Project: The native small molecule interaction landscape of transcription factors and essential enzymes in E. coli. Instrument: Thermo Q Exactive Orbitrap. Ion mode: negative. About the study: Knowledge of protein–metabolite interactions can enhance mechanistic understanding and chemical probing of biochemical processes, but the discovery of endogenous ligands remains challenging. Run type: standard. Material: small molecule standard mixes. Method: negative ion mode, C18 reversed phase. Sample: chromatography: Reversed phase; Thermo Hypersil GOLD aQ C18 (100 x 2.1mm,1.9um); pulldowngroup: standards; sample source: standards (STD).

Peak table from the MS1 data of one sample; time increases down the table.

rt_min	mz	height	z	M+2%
0.44	455.925	2.3e5	-	-
0.44	206.048	1.8e5	-	-
0.44	262.930	1.3e5	-	-
0.44	280.904	1.3e5	-	-
0.46	377.085	1.9e6	1	30
0.46	406.876	5.0e5	-	-
0.46	260.941	3.4e5	1	60
0.48	387.114	3.5e6	1	-
0.48	256.059	2.2e6	-	-
0.48	215.032	1.9e6	-	-
0.48	276.918	1.7e6	1	-
0.48	166.028	1.5e6	-	-
0.48	341.108	1.2e6	1	-
0.48	161.044	9.1e5	-	-
0.48	302.934	9.1e5	-	-
0.48	432.892	8.8e5	-	-
0.48	286.957	8.2e5	-	-
0.48	330.929	7.1e5	-	-
0.48	258.056	7.0e5	-	-
0.48	217.029	6.6e5	-	-
0.48	416.914	6.2e5	-	-
0.48	438.971	6.0e5	-	-
0.48	179.055	5.6e5	-	-
0.48	272.924	4.6e5	-	-
0.48	562.849	4.0e5	-	-
0.48	200.971	3.9e5	-	-
0.48	555.018	3.4e5	-	-
0.48	471.066	3.3e5	-	-
0.48	348.940	3.3e5	-	-
0.48	504.913	3.3e5	-	-
0.48	376.988	3.0e5	-	-
0.48	434.976	3.0e5	-	-
0.48	568.928	2.5e5	-	-
0.48	305.018	2.4e5	-	-
0.48	539.040	1.9e5	-	-
0.48	601.024	1.9e5	-	-
0.48	522.923	1.8e5	-	-
0.48	392.966	1.7e5	-	-
0.49	196.027	3.2e6	1	-
0.49	244.082	2.3e6	-	-
0.49	298.069	2.1e6	-	-
0.49	262.093	1.9e6	-	-
0.49	260.019	9.6e5	-	-
0.49	220.082	7.6e5	-	-
0.49	300.066	6.4e5	-	-
0.49	402.881	4.4e5	-	-
0.49	266.088	3.8e5	-	-
0.49	503.957	2.5e5	-	-
0.49	374.000	1.9e5	-	-
0.49	188.971	1.7e5	-	-
0.49	229.997	1.6e5	-	-
0.49	633.915	1.6e5	-	-
0.51	184.990	2.0e6	1	-
0.51	155.045	2.0e6	1	-
0.51	386.966	1.9e6	1	4
0.51	270.977	1.7e6	1	-
0.51	257.009	1.5e6	-	-
0.51	354.929	1.5e6	-	-
0.51	400.934	1.4e6	1	6
0.51	173.056	1.4e6	-	-
0.51	389.977	9.7e5	-	-
0.51	530.892	8.5e5	1	-
0.51	516.924	8.0e5	-	-
0.51	303.014	7.6e5	-	-
0.51	338.951	6.2e5	-	-
0.51	519.935	5.4e5	-	-
0.51	646.882	5.3e5	-	-
0.51	238.998	5.2e5	-	-
0.51	370.989	5.1e5	-	-
0.51	224.971	4.5e5	-	-
0.51	432.972	3.3e5	-	-
0.51	649.893	3.2e5	-	-
0.51	500.946	3.0e5	-	-
0.51	254.999	2.8e5	-	-
0.51	514.914	2.6e5	-	-
0.51	416.994	2.3e5	-	-
0.51	484.886	2.2e5	-	-
0.51	660.850	2.2e5	-	-
0.51	614.844	2.1e5	-	-
0.51	291.906	1.8e5	-	-
0.51	598.866	1.8e5	-	-
0.51	468.908	1.6e5	-	-
0.51	630.904	1.6e5	-	-
0.51	241.031	1.3e5	-	-
0.53	239.076	1.1e6	-	-
0.53	246.029	7.3e5	-	-
0.53	375.987	6.9e5	-	-
0.53	505.944	4.3e5	-	-
0.53	666.897	2.8e5	-	-
0.53	664.776	2.1e5	-	-
0.53	489.967	1.9e5	-	-
0.53	360.009	1.6e5	-	-
0.53	648.798	1.6e5	1	-
0.54	288.936	9.8e6	1	14
0.54	272.958	1.3e6	1	27
0.54	824.744	7.9e5	1	-
0.54	402.916	7.4e5	1	-
0.54	520.856	4.4e5	1	63
0.54	536.833	3.3e5	-	-
0.54	520.811	2.6e5	-	-
